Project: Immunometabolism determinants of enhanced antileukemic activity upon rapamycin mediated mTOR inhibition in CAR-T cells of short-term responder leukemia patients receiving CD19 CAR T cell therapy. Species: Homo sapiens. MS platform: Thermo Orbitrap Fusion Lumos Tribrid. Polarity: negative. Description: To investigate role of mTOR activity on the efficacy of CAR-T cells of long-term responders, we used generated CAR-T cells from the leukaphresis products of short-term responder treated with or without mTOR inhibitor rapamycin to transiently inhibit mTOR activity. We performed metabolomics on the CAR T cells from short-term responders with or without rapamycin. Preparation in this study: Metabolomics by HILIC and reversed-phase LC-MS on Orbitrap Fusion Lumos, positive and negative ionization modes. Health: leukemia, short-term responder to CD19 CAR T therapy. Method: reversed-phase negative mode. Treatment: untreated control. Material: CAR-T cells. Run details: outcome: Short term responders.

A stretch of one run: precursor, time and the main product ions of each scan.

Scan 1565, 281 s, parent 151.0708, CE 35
BIG PEAKS [>33%] | 86.0510	88.0667	106.0772
MID-SIZE PEAKS [8-33%] | 94.9567
SMALL PEAKS [<8%] | 44.9978	130.8735	130.9887

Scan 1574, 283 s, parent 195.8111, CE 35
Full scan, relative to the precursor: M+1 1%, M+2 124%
BIG PEAKS [>33%] | 160.8416
MID-SIZE PEAKS [8-33%] | 40.9679	40.9931	49.0651	77.8931	79.9672	88.0148	88.0479	89.0210	89.0543	110.0059	113.0210	114.0274	165.1808
SMALL PEAKS [<8%] | 40.0020	184.1417

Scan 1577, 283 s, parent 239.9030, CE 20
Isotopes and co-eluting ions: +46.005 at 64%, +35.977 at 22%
BIG PEAKS [>33%] | 151.9229
MID-SIZE PEAKS [8-33%] | 56.0008	74.0486	118.8439	136.8621	210.1277	237.2509

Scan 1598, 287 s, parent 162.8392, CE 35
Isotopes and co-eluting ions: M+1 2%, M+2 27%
BIG PEAKS [>33%] | 44.9978	118.9921	145.8902	162.8389
MID-SIZE PEAKS [8-33%] | 40.9406	52.9687	158.8479

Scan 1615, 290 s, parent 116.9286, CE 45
BIG PEAKS [>33%] | 99.9255
SMALL PEAKS [<8%] | 116.9282

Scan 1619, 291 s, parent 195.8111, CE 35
BIG PEAKS [>33%] | 160.8417
MID-SIZE PEAKS [8-33%] | 88.0147	88.0481	89.0210	113.0211
SMALL PEAKS [<8%] | 41.0323	56.9766	72.9449	170.0753	193.1999

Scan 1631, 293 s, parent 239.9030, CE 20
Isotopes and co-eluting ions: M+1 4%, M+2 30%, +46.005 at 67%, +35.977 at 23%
BIG PEAKS [>33%] | 151.9230	167.9178
MID-SIZE PEAKS [8-33%] | 85.0954	86.9076	166.1843	231.0379

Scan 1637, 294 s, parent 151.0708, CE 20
BIG PEAKS [>33%] | 88.0667	106.0772
MID-SIZE PEAKS [8-33%] | 88.9876	151.0702
SMALL PEAKS [<8%] | 49.0700	60.9929	81.9991	86.0511	90.8741	93.8969

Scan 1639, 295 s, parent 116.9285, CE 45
BIG PEAKS [>33%] | 99.9254
SMALL PEAKS [<8%] | 116.9281

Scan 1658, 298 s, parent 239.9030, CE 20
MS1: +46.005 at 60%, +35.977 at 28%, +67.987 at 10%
BIG PEAKS [>33%] | 147.0058	151.9230
MID-SIZE PEAKS [8-33%] | 43.9677	52.0040	54.0780	108.8639	136.1428	209.1847

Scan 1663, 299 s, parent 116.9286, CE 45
BIG PEAKS [>33%] | 99.9254
SMALL PEAKS [<8%] | 116.9281

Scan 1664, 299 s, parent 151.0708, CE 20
BIG PEAKS [>33%] | 88.0666	106.0772
MID-SIZE PEAKS [8-33%] | 88.9877	151.0702
SMALL PEAKS [<8%] | 40.9236	42.9968	86.0509

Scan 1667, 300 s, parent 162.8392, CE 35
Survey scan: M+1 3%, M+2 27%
BIG PEAKS [>33%] | 44.9979	91.0186	118.9921	162.8385
MID-SIZE PEAKS [8-33%] | 50.9652

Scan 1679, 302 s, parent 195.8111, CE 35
BIG PEAKS [>33%] | 160.8416
MID-SIZE PEAKS [8-33%] | 45.0082	60.0596	81.9513	88.0148	88.0482	89.0209	108.9090	113.0210	115.8365	132.0369	135.9257
SMALL PEAKS [<8%] | 121.9651

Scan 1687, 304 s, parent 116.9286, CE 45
BIG PEAKS [>33%] | 99.9254
SMALL PEAKS [<8%] | 116.9281

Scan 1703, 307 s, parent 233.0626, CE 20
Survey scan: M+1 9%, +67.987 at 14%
BIG PEAKS [>33%] | 165.0747
MID-SIZE PEAKS [8-33%] | 96.9693	99.9454	143.9352	148.0482
SMALL PEAKS [<8%] | 44.9708	44.9979	67.0308	72.0088	164.9271	199.2392

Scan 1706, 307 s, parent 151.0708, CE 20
BIG PEAKS [>33%] | 88.0667	106.0772
MID-SIZE PEAKS [8-33%] | 88.9877	151.0704
SMALL PEAKS [<8%] | 40.9646	43.9581	49.0756	51.0458	60.9929	69.0027	70.9469	82.0614	86.0509	137.9636

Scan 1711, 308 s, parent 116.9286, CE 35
BIG PEAKS [>33%] | 99.9254
MID-SIZE PEAKS [8-33%] | 116.9281
SMALL PEAKS [<8%] | 73.0292

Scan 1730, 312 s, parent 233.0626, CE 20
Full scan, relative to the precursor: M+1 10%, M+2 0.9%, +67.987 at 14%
BIG PEAKS [>33%] | 165.0747
MID-SIZE PEAKS [8-33%] | 148.0482
SMALL PEAKS [<8%] | 44.9978	72.0088	96.9693	99.9454	143.9350

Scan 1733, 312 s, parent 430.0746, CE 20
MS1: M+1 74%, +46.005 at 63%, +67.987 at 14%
BIG PEAKS [>33%] | 266.0068
MID-SIZE PEAKS [8-33%] | 220.0015	222.0172
SMALL PEAKS [<8%] | 238.0121	264.9997	267.0094	283.0100	292.0099	295.0316	340.0779	384.0688	385.0761	403.0860

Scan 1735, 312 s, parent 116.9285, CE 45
BIG PEAKS [>33%] | 99.9255
SMALL PEAKS [<8%] | 116.9281

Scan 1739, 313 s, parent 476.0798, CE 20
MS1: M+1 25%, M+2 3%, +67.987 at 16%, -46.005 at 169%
BIG PEAKS [>33%] | 266.0068
SMALL PEAKS [<8%] | 145.9303	222.0173	267.0096	384.0682

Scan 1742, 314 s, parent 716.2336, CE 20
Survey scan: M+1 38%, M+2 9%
BIG PEAKS [>33%] | 386.0832
SMALL PEAKS [<8%] | 384.0675	387.0865	506.1610

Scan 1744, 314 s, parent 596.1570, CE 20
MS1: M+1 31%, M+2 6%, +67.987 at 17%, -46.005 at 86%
BIG PEAKS [>33%] | 266.0068	386.0835
MID-SIZE PEAKS [8-33%] | 387.0864
SMALL PEAKS [<8%] | 267.0093	384.0678

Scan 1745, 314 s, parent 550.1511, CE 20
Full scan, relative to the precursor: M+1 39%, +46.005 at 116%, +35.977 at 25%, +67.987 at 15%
BIG PEAKS [>33%] | 386.0832
MID-SIZE PEAKS [8-33%] | 387.0860
SMALL PEAKS [<8%] | 295.0319	339.9589	369.0569	384.0675	385.0746	403.0865

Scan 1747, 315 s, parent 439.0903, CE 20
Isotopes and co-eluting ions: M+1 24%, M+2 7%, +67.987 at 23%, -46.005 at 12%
BIG PEAKS [>33%] | 393.0833
MID-SIZE PEAKS [8-33%] | 273.0067	291.0175
SMALL PEAKS [<8%] | 103.9656	112.9850	170.1455	237.9988	245.0121	263.0221	376.0579	394.0844	405.2354	411.0927	429.2823

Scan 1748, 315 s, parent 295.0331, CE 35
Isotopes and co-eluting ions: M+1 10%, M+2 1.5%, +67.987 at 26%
BIG PEAKS [>33%] | 127.9662	148.0481	165.0745	173.9715
MID-SIZE PEAKS [8-33%] | 72.0087
SMALL PEAKS [<8%] | 47.0504	120.0107	129.1627	129.8673	130.0254	146.9608	164.9092

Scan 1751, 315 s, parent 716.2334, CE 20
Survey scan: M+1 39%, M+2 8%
BIG PEAKS [>33%] | 386.0833	387.0863
SMALL PEAKS [<8%] | 388.0884	507.1647

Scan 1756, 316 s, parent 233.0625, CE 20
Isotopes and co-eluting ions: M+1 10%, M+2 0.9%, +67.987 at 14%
BIG PEAKS [>33%] | 165.0748
MID-SIZE PEAKS [8-33%] | 148.0482
SMALL PEAKS [<8%] | 44.9978	72.0088	96.9693

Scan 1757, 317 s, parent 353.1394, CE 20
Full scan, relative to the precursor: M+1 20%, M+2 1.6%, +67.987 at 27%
BIG PEAKS [>33%] | 165.0747
SMALL PEAKS [<8%] | 148.0483	166.0781	353.1389

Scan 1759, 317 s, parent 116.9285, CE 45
BIG PEAKS [>33%] | 99.9255
SMALL PEAKS [<8%] | 116.9282

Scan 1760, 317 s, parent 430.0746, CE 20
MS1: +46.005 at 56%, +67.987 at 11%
BIG PEAKS [>33%] | 266.0067
MID-SIZE PEAKS [8-33%] | 220.0015	222.0171
SMALL PEAKS [<8%] | 221.0092	238.0121	264.9989	267.0093	283.0090	292.0104	340.0778	385.0765	403.0862

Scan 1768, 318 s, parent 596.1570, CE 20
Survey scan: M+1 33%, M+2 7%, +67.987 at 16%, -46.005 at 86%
BIG PEAKS [>33%] | 266.0070	386.0835
MID-SIZE PEAKS [8-33%] | 387.0865
SMALL PEAKS [<8%] | 267.0099	384.0677

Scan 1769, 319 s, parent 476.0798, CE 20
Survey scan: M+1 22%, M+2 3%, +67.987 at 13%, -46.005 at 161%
BIG PEAKS [>33%] | 266.0069
SMALL PEAKS [<8%] | 145.9303	222.0170	267.0095	384.0687

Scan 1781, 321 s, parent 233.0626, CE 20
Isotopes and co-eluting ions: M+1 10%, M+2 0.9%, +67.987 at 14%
BIG PEAKS [>33%] | 165.0748
MID-SIZE PEAKS [8-33%] | 148.0482
SMALL PEAKS [<8%] | 44.9979	72.0088	96.9692	99.9454	143.9352

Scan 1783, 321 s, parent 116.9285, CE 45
BIG PEAKS [>33%] | 99.9254
SMALL PEAKS [<8%] | 116.9281

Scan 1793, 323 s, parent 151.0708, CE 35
BIG PEAKS [>33%] | 86.0510	88.0667	106.0773
SMALL PEAKS [<8%] | 79.8841	87.9635	127.9844	144.0895

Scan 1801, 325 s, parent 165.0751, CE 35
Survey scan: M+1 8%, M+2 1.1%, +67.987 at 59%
BIG PEAKS [>33%] | 72.0088	78.9587	96.9693
MID-SIZE PEAKS [8-33%] | 44.9979	96.9598	148.0483
SMALL PEAKS [<8%] | 40.9450	53.0095	55.0433	68.0160	92.0583	104.0580	108.9372	136.9320	158.9649

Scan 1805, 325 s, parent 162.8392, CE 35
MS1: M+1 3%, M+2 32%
BIG PEAKS [>33%] | 44.9979	77.0053	92.9953

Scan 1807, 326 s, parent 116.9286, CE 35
BIG PEAKS [>33%] | 99.9254
MID-SIZE PEAKS [8-33%] | 116.9281
SMALL PEAKS [<8%] | 73.0292

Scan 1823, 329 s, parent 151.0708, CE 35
BIG PEAKS [>33%] | 86.0510	88.0667	106.0772
SMALL PEAKS [<8%] | 52.9309	57.0334	60.9929	88.9875	112.9268

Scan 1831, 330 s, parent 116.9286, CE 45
BIG PEAKS [>33%] | 99.9254
SMALL PEAKS [<8%] | 116.9282

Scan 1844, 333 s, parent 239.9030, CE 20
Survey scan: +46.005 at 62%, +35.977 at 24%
BIG PEAKS [>33%] | 151.9229
MID-SIZE PEAKS [8-33%] | 51.9514	53.0360	83.1111	86.9813	117.0128

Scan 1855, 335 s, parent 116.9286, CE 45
BIG PEAKS [>33%] | 99.9254
SMALL PEAKS [<8%] | 116.9281

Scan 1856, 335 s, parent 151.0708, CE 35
BIG PEAKS [>33%] | 86.0511	88.0667	106.0772
MID-SIZE PEAKS [8-33%] | 44.9979	88.9877
SMALL PEAKS [<8%] | 49.0284	65.0590	77.8741	132.9661

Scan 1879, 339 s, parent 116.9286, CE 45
BIG PEAKS [>33%] | 99.9254
SMALL PEAKS [<8%] | 116.9281

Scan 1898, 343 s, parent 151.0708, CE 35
BIG PEAKS [>33%] | 86.0511	88.0667	106.0772
SMALL PEAKS [<8%] | 40.9551	50.9548

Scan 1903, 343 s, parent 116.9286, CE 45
BIG PEAKS [>33%] | 99.9254
SMALL PEAKS [<8%] | 116.9281

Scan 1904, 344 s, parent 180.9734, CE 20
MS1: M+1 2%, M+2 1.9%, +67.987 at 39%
BIG PEAKS [>33%] | 44.9978	92.9196
MID-SIZE PEAKS [8-33%] | 92.9935	112.9852	136.9095	136.9832
SMALL PEAKS [<8%] | 49.0498	63.9294	68.0492	68.9954	88.9876	89.0258	115.0461	118.1549	178.9966	180.9736

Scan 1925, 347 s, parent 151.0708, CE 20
BIG PEAKS [>33%] | 88.0667	106.0772
MID-SIZE PEAKS [8-33%] | 88.9877	151.0704
SMALL PEAKS [<8%] | 43.0313	44.9979	56.9049	60.9928	67.0152	86.0510	87.8934	99.9566	106.9930

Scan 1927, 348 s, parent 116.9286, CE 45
BIG PEAKS [>33%] | 99.9255
SMALL PEAKS [<8%] | 73.0292	116.9282

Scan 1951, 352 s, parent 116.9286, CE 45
BIG PEAKS [>33%] | 99.9254
SMALL PEAKS [<8%] | 116.9281

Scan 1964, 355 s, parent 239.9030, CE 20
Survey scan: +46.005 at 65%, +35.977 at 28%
BIG PEAKS [>33%] | 151.9232
MID-SIZE PEAKS [8-33%] | 79.9366	99.9925	102.0222	107.0562

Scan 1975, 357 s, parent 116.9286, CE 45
BIG PEAKS [>33%] | 99.9255
SMALL PEAKS [<8%] | 116.9282

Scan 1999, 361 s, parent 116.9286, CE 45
BIG PEAKS [>33%] | 99.9254
SMALL PEAKS [<8%] | 116.9281

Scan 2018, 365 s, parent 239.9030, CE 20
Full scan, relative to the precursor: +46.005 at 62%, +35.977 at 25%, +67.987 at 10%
BIG PEAKS [>33%] | 49.0371	51.0417	151.9229	222.8867
MID-SIZE PEAKS [8-33%] | 54.9960	92.0459	237.1455

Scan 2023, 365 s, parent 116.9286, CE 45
BIG PEAKS [>33%] | 99.9254
SMALL PEAKS [<8%] | 116.9281

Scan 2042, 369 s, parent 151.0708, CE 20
BIG PEAKS [>33%] | 88.0667	106.0772
MID-SIZE PEAKS [8-33%] | 88.9877	151.0704
SMALL PEAKS [<8%] | 40.9748	44.9293	47.9970	49.0400	60.9928	73.0669	73.9328	86.0511	144.0574

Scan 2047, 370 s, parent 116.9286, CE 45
BIG PEAKS [>33%] | 99.9254
SMALL PEAKS [<8%] | 116.9281

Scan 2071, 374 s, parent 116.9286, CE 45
BIG PEAKS [>33%] | 99.9255
SMALL PEAKS [<8%] | 116.9282
